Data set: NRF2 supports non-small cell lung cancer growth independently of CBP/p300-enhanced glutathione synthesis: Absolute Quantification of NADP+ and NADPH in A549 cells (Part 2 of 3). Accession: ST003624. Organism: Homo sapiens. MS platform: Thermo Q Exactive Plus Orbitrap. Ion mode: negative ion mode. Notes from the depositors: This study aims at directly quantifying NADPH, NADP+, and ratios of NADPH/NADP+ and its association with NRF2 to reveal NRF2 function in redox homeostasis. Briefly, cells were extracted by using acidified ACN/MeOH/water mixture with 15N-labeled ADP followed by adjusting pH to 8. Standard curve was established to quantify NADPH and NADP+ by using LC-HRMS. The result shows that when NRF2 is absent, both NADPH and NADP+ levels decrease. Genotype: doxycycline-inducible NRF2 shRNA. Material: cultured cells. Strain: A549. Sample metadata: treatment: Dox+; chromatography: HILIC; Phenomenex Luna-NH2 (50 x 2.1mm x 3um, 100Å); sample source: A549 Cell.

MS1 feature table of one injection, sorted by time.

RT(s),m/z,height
207,432.857,2.0e5
207,512.824,1.9e5
207,98.956,1.8e5
207,294.849,8.1e4
207,174.939,7.1e4
207,80.964,9.2e5
207,630.819,1.1e5
207,112.988,9.7e4
208,548.808,1.7e5
208,274.904,1.5e6
208,330.871,6.7e5
208,312.860,6.0e5
208,198.918,5.0e5
208,298.932,4.0e5
208,414.847,3.6e5
208,318.877,3.2e5
208,155.002,2.2e5
208,474.813,1.7e5
208,79.964,1.6e5
208,176.951,1.5e5
208,393.857,8.2e4
208,277.944,7.1e4
208,194.956,2.4e5
208,194.954,2.3e5
208,532.842,2.0e5
208,218.933,8.2e4
208,652.801,7.4e4
208,294.906,7.1e4
208,292.915,1.2e6
208,98.974,8.2e5
208,426.013,7.3e5
208,240.943,3.0e5
208,256.894,1.8e5
208,554.824,1.0e5
208,258.952,9.7e4
208,176.890,8.9e4
209,178.885,1.8e6
209,82.954,1.1e6
209,260.976,6.1e5
209,352.891,4.9e5
